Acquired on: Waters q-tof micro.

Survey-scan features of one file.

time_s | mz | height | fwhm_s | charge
205 | 876.552 | 9.4e3 | 2 | 1
205 | 717.530 | 3.4e3 | 4 | -
205 | 746.549 | 2.0e3 | 2 | -
205 | 793.500 | 1.5e3 | 2 | 1
205 | 828.566 | 1.4e3 | 1 | -
205 | 802.593 | 3.7e3 | 4 | 1
205 | 844.522 | 1.9e3 | 2 | -
205 | 466.532 | 1.8e3 | 2 | -
205 | 623.502 | 2.4e3 | 3 | -
205 | 624.513 | 1.7e3 | 2 | 1
205 | 479.375 | 1.6e3 | 2 | 1
205 | 757.544 | 1.4e3 | 5 | -
205 | 339.289 | 2.6e3 | 4 | -
205 | 918.543 | 2.1e3 | 3 | 1
206 | 662.511 | 4.2e3 | 3 | 1
206 | 703.506 | 3.4e3 | 2 | -
206 | 751.502 | 2.6e3 | 1 | -
206 | 774.551 | 1.5e3 | 2 | -
206 | 766.539 | 1.4e3 | 5 | -
206 | 902.567 | 4.1e3 | 3 | 1
206 | 814.539 | 1.4e3 | 4 | -
206 | 736.585 | 2.7e3 | 2 | -
206 | 818.500 | 2.1e3 | 3 | -
206 | 798.564 | 3.0e3 | 5 | 1
206 | 688.522 | 2.2e3 | 1 | 1
206 | 750.505 | 8.3e3 | 3 | 1
206 | 909.550 | 2.4e3 | 3 | -
206 | 818.526 | 1.6e3 | 5 | -
206 | 758.561 | 1.4e3 | 4 | -
207 | 824.577 | 1.6e3 | 4 | -
207 | 842.511 | 1.1e4 | 4 | 1
207 | 766.477 | 3.0e3 | 3 | -
207 | 688.527 | 2.9e3 | 4 | 1
207 | 274.092 | 2.4e3 | 1 | -
207 | 717.522 | 2.3e3 | 5 | -
207 | 731.530 | 1.6e3 | 2 | -
207 | 1153.721 | 9.4e3 | 3 | 1
207 | 862.613 | 2.8e3 | 4 | 1
207 | 650.521 | 2.5e3 | 2 | 1
207 | 926.581 | 1.8e3 | 3 | 1
